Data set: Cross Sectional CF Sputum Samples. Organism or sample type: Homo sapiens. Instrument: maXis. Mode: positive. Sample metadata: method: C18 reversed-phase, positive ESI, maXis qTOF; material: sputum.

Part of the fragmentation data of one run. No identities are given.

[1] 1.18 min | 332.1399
+++ (50-100%): 149.034. ++ (15-50%): 105.000; 150.037. + (0-15%): 86.062; 106.007; 134.975; 136.047; 142.920; 175.097; 184.024; 184.958; 185.072; 206.082; 235.062; 241.059; 257.148; 274.882; 278.921.

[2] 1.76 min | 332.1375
+++ (50-100%): 104.999; 149.031. ++ (15-50%): 150.034. + (0-15%): 76.995; 86.060; 106.004; 111.015; 124.998; 163.005; 167.089; 178.972; 187.098; 219.063; 244.112; 253.016; 290.087; 313.129.

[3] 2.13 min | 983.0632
+++ (50-100%): 922.013. ++ (15-50%): 148.932; 922.994. + (0-15%): 154.027; 162.027; 175.004; 192.011; 299.154; 457.339; 523.209; 671.222; 688.409; 821.881; 832.120; 834.363; 924.029; 924.621; 945.012.

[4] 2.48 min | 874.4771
+++ (50-100%): 874.476. ++ (15-50%): 625.344; 720.396. + (0-15%): 155.052; 195.095; 204.062; 252.117; 361.680; 361.711; 380.211; 409.216; 410.214; 457.245; 479.587; 480.253; 704.388; 721.393; 872.122.

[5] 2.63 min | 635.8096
+++ (50-100%): 244.112. ++ (15-50%): 156.059; 213.101; 219.078; 245.114; 252.119; 422.161; 423.261; 437.505; 438.222; 497.257; 508.706; 512.772; 576.188; 584.564; 593.311; 632.337; 633.335.

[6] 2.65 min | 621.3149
+++ (50-100%): 127.054; 155.053; 244.111; 297.104; 367.176; 466.274; 543.274. ++ (15-50%): 128.053; 230.089; 245.129; 252.116; 294.131; 344.169; 363.157; 411.221; 528.187; 584.756; 599.768.

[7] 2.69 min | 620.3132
+++ (50-100%): 101.034; 127.057; 155.056; 213.099; 237.078; 244.108; 248.057; 250.082; 252.117; 276.058; 341.169; 376.169; 473.274; 491.321; 506.277; 524.303; 618.324; 620.305.

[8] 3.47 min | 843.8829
+++ (50-100%): 229.136. ++ (15-50%): 230.141; 583.305; 584.305; 843.873. + (0-15%): 130.032; 187.090; 355.150; 357.200; 366.124; 441.170; 459.225; 521.797; 565.289; 566.277; 709.177; 759.312; 841.411.

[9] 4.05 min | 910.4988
+++ (50-100%): 169.110; 425.266; 486.226. ++ (15-50%): 170.112; 204.072; 221.111; 229.137; 373.141; 426.276; 458.230; 583.280; 682.356; 684.365. + (0-15%): 95.027; 145.020; 553.300; 584.276; 655.383.

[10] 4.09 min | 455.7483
+++ (50-100%): 229.136. ++ (15-50%): 169.108; 231.092; 259.089; 288.119; 316.117; 373.140. + (0-15%): 86.057; 87.020; 170.109; 201.098; 230.138; 232.095; 260.094; 345.140; 374.138; 384.175; 396.259.

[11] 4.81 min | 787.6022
+++ (50-100%): 184.051. ++ (15-50%): 74.877; 80.021; 83.021; 86.062; 121.022; 197.125; 200.157; 201.092; 235.144; 248.860; 292.878; 312.202; 370.230; 431.092; 448.864; 500.792; 539.071.

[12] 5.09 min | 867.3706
+++ (50-100%): 453.160. ++ (15-50%): 454.164; 455.160. + (0-15%): 437.185; 456.164.

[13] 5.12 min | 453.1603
+++ (50-100%): 312.275. ++ (15-50%): 313.277; 453.164. + (0-15%): 104.083; 135.063; 149.027; 156.982; 159.055; 159.074; 176.040; 200.976; 238.234; 276.853; 282.265; 283.268; 294.158; 313.309; 432.340.

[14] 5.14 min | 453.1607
+++ (50-100%): 312.275. ++ (15-50%): 313.280. + (0-15%): 130.000; 159.052; 166.132; 177.081; 192.033; 195.001; 205.030; 209.072; 238.258; 240.985; 253.181; 308.161; 311.245; 339.143; 449.218; 453.160.

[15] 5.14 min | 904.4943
+++ (50-100%): 490.282. ++ (15-50%): 104.075; 184.050; 437.185; 491.286; 492.280; 494.319. + (0-15%): 85.012; 146.952; 185.037; 244.977; 280.258; 309.241; 329.218; 415.196; 489.135; 548.244; 872.041.

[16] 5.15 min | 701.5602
+++ (50-100%): 184.050. ++ (15-50%): 185.052; 264.253; 265.252; 288.277; 437.185. + (0-15%): 124.969; 208.056; 256.253; 267.272; 282.264; 289.276; 339.277; 350.934; 438.193; 453.170; 520.498; 683.574.

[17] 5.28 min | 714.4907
+++ (50-100%): 282.263. ++ (15-50%): 283.267. + (0-15%): 184.050; 211.186; 252.252; 252.290; 264.252; 300.275; 437.182.

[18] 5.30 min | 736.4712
+++ (50-100%): 184.051; 437.184. ++ (15-50%): 438.192. + (0-15%): 97.029; 104.080; 112.014; 167.018; 183.092; 197.094; 206.985; 260.862; 322.259; 330.272; 358.688; 360.777; 455.174; 483.213; 648.307.

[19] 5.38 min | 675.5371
+++ (50-100%): 184.050. ++ (15-50%): 483.245. + (0-15%): 55.027; 104.074; 141.067; 222.123; 242.116; 249.135; 256.147; 313.251; 337.088; 359.210; 415.765; 437.181; 539.301; 542.312; 587.119; 588.228.

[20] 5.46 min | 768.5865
+++ (50-100%): 184.050; 518.316. ++ (15-50%): 146.956; 459.241; 460.244; 519.316. + (0-15%): 86.057; 185.054; 198.070; 313.258; 314.262; 315.265; 357.199; 471.236; 483.239; 496.333; 520.319; 708.497.

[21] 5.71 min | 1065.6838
+++ (50-100%): 544.335. ++ (15-50%): 104.072; 105.076; 485.249; 545.336; 768.591; 1065.673. + (0-15%): 345.140; 421.149; 432.253; 459.229; 521.202; 522.354; 530.259; 532.324; 545.422; 766.581; 816.567.

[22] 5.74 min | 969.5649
+++ (50-100%): 313.261. ++ (15-50%): 314.265; 449.259; 467.267. + (0-15%): 184.048; 229.027; 247.040; 313.210; 315.268; 393.236; 450.260; 468.274; 482.349; 485.280; 507.261; 508.265; 529.242; 530.243.

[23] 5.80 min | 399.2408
+++ (50-100%): 283.250. ++ (15-50%): 98.947; 132.074; 169.020; 353.179. + (0-15%): 119.050; 124.967; 133.037; 133.057; 163.076; 209.115; 251.265; 255.159; 283.311; 284.239; 294.267; 380.339; 381.336.

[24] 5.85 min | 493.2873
+++ (50-100%): 184.050. ++ (15-50%): 95.052; 98.950; 98.963; 104.072; 110.037; 111.084; 124.971; 154.987; 156.012; 162.988; 166.032; 199.020; 275.799; 313.260; 339.274; 351.187; 353.306.

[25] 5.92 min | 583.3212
+++ (50-100%): 154.984; 341.292. ++ (15-50%): 98.949; 267.249; 421.266. + (0-15%): 95.052; 103.044; 127.013; 131.038; 155.992; 173.003; 194.983; 245.144; 258.252; 299.144; 339.143; 342.301; 360.264.

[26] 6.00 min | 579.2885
+++ (50-100%): 301.127. ++ (15-50%): 302.128. + (0-15%): 130.018; 147.093; 184.048; 212.925; 256.288; 285.222; 296.112; 301.056; 303.136; 304.126; 314.263; 331.209; 341.290; 391.264; 465.217; 542.112.

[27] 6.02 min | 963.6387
+++ (50-100%): 482.318. ++ (15-50%): 341.295; 464.304; 483.317. + (0-15%): 99.963; 216.039; 251.211; 373.339; 435.056; 465.318; 482.385; 484.325; 526.301; 549.296; 555.262; 685.435; 764.532; 808.566.

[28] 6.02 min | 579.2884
+++ (50-100%): 301.127. ++ (15-50%): 154.984. + (0-15%): 98.944; 109.063; 119.063; 135.089; 139.898; 184.044; 184.067; 189.061; 211.185; 293.044; 300.972; 301.970; 303.141; 332.190; 339.282; 448.657.

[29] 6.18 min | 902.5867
+++ (50-100%): 184.049; 466.320. ++ (15-50%): 467.323; 489.310; 627.525. + (0-15%): 111.084; 167.074; 294.291; 312.313; 423.343; 448.312; 459.238; 623.499; 625.513; 628.528; 649.517; 744.596; 783.587.

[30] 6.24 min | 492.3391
+++ (50-100%): 320.319. ++ (15-50%): 321.324; 338.329. + (0-15%): 48.987; 84.044; 85.045; 98.951; 124.971; 226.234; 264.253; 281.154; 319.999; 339.337; 418.294; 472.401; 474.323; 489.244; 492.339.
